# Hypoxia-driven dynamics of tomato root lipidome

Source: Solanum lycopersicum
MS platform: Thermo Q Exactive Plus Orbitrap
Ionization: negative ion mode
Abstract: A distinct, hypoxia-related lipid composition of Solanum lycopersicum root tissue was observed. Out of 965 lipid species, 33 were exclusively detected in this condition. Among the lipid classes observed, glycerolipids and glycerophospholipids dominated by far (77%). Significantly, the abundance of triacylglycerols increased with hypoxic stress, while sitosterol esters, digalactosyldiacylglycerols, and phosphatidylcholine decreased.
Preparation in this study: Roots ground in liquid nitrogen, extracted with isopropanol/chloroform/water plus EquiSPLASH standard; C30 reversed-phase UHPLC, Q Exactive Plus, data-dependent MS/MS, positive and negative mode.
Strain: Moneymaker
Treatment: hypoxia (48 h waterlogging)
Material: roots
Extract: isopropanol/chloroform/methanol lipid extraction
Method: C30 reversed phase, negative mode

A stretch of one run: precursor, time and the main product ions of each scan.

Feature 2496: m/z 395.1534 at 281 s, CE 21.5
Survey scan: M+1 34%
peaks:
  395.1529: 999
  363.1634: 359
  115.9194: 201
  294.7523: 69
  375.0380: 67
  176.1511: 57
  115.0879: 57
  116.9270: 56
  90.9157: 52

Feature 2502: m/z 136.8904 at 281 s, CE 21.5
peaks:
  136.8905: 999
  93.0331: 37
  93.0446: 25

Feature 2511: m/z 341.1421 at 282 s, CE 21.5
peaks:
  341.1424: 999
  71.0183: 104
  149.9355: 88
  146.9222: 85
  206.8733: 74
  116.9272: 70
  192.9276: 65
  193.9262: 63
  222.8397: 46
  269.2849: 37
  158.9742: 32
  207.8717: 28
  260.7999: 24
  183.9639: 21
  297.1524: 21
  296.9110: 21
  316.2117: 20

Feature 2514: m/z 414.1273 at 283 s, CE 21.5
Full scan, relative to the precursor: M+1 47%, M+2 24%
peaks:
  379.1584: 999
  134.8937: 165
  99.9240: 126
  248.1555: 91
  76.9335: 83
  59.9376: 80

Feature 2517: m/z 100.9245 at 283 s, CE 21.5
peaks:
  100.9246: 999
  83.9293: 15

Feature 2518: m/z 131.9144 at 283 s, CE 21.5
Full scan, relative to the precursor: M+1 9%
peaks:
  115.9193: 999
  99.9244: 88
  100.9322: 47

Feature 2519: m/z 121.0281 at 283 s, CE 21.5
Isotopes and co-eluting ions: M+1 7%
peaks:
  121.0281: 999
  81.0633: 13
  96.0857: 12

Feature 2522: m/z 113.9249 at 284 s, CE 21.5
peaks:
  113.9249: 999
  68.9943: 336
  69.9976: 299
  97.9298: 110
  70.8902: 82
  73.0721: 11

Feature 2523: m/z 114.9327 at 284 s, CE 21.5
peaks:
  114.9327: 999
  99.9243: 774
  68.9943: 149
  97.9300: 110

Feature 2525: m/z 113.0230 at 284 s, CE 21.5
peaks:
  68.9942: 999
  69.4249: 29

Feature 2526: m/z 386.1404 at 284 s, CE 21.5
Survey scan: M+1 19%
peaks:
  341.1426: 999
  99.9245: 686
  144.9221: 407
  100.9320: 243
  115.9190: 193
  128.0701: 110
  109.0441: 107
  82.9028: 96

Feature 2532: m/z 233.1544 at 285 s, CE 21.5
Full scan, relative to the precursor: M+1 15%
peaks:
  233.1544: 999
  71.1933: 54
  71.1974: 36
  112.1812: 17
  146.6130: 17
  106.9567: 16
  71.2007: 16
  144.2605: 16
  101.6955: 15
  158.7274: 15
  134.4528: 14

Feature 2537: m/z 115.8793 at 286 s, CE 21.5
peaks:
  99.9243: 999
  70.5532: 170
  115.8798: 76

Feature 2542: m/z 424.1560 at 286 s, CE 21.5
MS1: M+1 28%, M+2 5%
peaks:
  379.1582: 999
  99.9243: 694
  144.9223: 476
  115.9193: 427
  100.9321: 175
  116.9273: 54

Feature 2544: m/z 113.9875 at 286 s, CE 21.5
peaks:
  68.9942: 999
  69.9976: 938
  97.9300: 239
  70.9275: 186
  113.9876: 143
  70.9317: 92
  78.8861: 35

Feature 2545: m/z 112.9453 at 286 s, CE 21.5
peaks:
  68.9942: 999
  69.3275: 26

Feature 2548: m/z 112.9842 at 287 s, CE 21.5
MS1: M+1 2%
peaks:
  68.9942: 999
  112.9842: 108

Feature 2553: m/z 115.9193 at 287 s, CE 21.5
peaks:
  115.9193: 999
  99.9243: 103

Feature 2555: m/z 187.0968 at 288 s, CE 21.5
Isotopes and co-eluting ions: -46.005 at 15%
peaks:
  187.0967: 999
  125.0959: 479
  113.9247: 141
  159.8929: 125
  99.9241: 111
  142.8972: 70
  98.9374: 65
  115.9191: 62
  142.9279: 59
  76.9295: 42

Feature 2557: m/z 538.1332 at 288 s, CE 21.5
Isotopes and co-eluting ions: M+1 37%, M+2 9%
peaks:
  200.8582: 999
  99.9243: 989
  199.8503: 769
  379.1581: 551
  70.8900: 134
  258.9006: 105
  158.9742: 104
  479.0825: 82
  116.9271: 80
  115.9192: 62
  463.0880: 57
  70.8858: 42
  380.1675: 39
  156.9583: 37
  408.0420: 36
  290.1002: 31
  482.2682: 31
  69.0871: 30
  527.3224: 29
  179.0558: 28
  100.9325: 26
  139.9272: 25

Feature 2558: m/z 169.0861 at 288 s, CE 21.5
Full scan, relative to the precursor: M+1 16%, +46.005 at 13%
peaks:
  125.0957: 999
  70.3902: 398
  169.0861: 362
  70.3860: 114
  79.2501: 61
  78.8331: 57
  114.3263: 53
  59.2006: 52
  56.2219: 52

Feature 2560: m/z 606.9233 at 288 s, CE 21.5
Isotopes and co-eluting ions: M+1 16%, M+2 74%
peaks:
  70.6266: 999
  171.1015: 497
  70.6225: 306
  350.2175: 172
  76.3444: 163
  88.9591: 161
  149.7654: 151
  145.5708: 145
  70.2743: 145
  125.3565: 136
  88.5169: 135
  51.2915: 130
  54.3831: 125

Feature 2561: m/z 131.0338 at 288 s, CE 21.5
peaks:
  113.9249: 999
  99.9242: 407
  87.0436: 201
  85.0646: 83
  98.9380: 65
  131.0338: 62
  95.9740: 48

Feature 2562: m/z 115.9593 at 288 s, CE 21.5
peaks:
  99.9243: 999
  71.1647: 112
  115.9575: 59

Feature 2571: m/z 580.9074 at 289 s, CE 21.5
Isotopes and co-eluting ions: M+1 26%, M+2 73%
peaks:
  71.0473: 999
  71.0515: 705
  540.3334: 460
  501.5818: 384
  531.8567: 350
  186.8862: 325
  122.9893: 282

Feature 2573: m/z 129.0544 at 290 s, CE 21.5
peaks:
  70.8913: 999
  129.0545: 279
  99.9243: 270
  85.0281: 177
  126.1400: 169

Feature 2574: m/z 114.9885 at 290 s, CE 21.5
peaks:
  99.9243: 999
  68.9943: 144
  97.9298: 97

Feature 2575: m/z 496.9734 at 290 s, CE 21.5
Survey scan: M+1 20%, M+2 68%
peaks:
  71.1941: 999
  71.1983: 885
  71.2014: 429
  104.3180: 332
  169.4846: 315
  125.4173: 308
  84.8818: 304
  59.5941: 279
  59.5641: 277
  57.4416: 276
  87.2611: 273
  105.9331: 270

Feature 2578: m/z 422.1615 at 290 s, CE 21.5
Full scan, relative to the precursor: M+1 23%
peaks:
  377.1648: 999
  97.9300: 865
  71.0518: 559
  113.9247: 456
  142.9276: 389
  71.0553: 122
  98.9377: 117
  382.7373: 115
  297.1465: 108
  169.8886: 108
  201.1274: 107
  139.1548: 98

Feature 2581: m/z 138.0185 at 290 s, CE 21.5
peaks:
  138.0183: 999
  108.0201: 93
  61.9745: 77

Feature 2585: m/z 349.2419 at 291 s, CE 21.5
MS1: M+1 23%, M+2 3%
peaks:
  349.2419: 999
  219.0110: 10
  96.9596: 6
  344.2527: 6
  342.0042: 5
  297.3535: 5

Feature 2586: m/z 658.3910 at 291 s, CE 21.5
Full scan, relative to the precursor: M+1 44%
peaks:
  379.1582: 999
  116.9273: 36
  158.9748: 28
  375.1273: 21
  115.9193: 21

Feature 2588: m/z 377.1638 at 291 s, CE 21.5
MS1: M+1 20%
peaks:
  377.1639: 999
  69.0230: 450
  69.0189: 73
  114.9326: 66
  97.9296: 52
  359.1526: 24
  98.9375: 19
  150.8733: 19

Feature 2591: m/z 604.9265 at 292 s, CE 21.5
peaks:
  278.7911: 999
  138.1157: 919
  121.9352: 828

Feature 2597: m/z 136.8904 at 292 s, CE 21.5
peaks:
  136.8904: 999
  93.0329: 48
  93.0440: 28
  119.0004: 20
  54.9878: 18

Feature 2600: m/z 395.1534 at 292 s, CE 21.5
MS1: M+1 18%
peaks:
  395.1529: 999
  363.1637: 254
  115.9193: 185
  116.9271: 54
  100.9327: 48
  225.7956: 46
  90.1065: 44
  365.3313: 44

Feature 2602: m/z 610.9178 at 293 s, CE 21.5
peaks:
  158.9750: 999
  115.9195: 568
  340.3525: 484
  105.1188: 474
  122.0506: 430

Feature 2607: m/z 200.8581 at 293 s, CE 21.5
peaks:
  200.8584: 999
  99.9242: 72

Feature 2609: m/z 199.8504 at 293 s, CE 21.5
peaks:
  199.8502: 999
  68.9887: 187
  68.9930: 134
  99.9243: 75

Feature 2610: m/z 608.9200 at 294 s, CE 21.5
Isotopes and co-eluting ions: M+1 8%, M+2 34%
peaks:
  279.2334: 999
  444.2753: 753
  489.0597: 731
  240.2206: 704
  547.7438: 676
  158.9741: 644
  212.9236: 638
  189.1756: 633
  204.8157: 605
  53.0199: 561
  111.1240: 547

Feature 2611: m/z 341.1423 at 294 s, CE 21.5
peaks:
  341.1424: 999
  146.9223: 86
  116.9273: 85
  222.8405: 83
  149.9357: 71
  193.9258: 67
  206.8744: 54
  192.9281: 48
  207.8713: 39
  158.9740: 32
  90.9321: 27
  189.8087: 25
  309.7934: 24
  189.7812: 22
  159.9320: 22
  100.0062: 20
  205.9987: 20
  315.1423: 20

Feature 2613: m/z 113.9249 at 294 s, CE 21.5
peaks:
  113.9249: 999
  68.9943: 257
  69.9976: 254
  97.9298: 102

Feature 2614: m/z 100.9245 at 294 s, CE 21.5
peaks:
  100.9321: 999
  99.9243: 325
  100.9246: 284
  100.9672: 5

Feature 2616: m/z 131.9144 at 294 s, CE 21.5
peaks:
  115.9193: 999
  99.9243: 125
  100.9322: 55

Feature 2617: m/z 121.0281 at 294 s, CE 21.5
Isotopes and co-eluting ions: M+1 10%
peaks:
  121.0281: 999
  69.5877: 221
  69.5835: 54
  97.2665: 28
  63.7346: 18
  99.9386: 18
  66.5690: 17
  50.2182: 16
  52.2331: 15
  76.4522: 14
  65.8673: 14

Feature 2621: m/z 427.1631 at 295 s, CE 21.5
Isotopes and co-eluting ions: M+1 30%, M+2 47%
peaks:
  369.1585: 999
  382.1654: 291
  325.1667: 208
  323.1497: 117
  108.1158: 117

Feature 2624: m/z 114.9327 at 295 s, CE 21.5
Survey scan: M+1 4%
peaks:
  114.9327: 999
  99.9243: 784
  68.9943: 118
  97.9301: 108

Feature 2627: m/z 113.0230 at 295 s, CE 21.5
peaks:
  68.9942: 999

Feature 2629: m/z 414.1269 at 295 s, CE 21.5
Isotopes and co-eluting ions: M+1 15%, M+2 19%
peaks:
  379.1587: 999
  71.0196: 368
  134.8935: 237
  99.9244: 132
  392.1752: 87
  62.9887: 78

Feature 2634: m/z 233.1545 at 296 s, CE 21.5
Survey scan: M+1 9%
peaks:
  233.1543: 999
  71.0185: 91
  130.8470: 16
  176.8592: 15
  200.2556: 15
  51.9845: 14

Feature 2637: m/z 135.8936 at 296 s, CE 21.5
peaks:
  135.8935: 999
  69.9932: 442
  69.9889: 232
  93.0443: 58
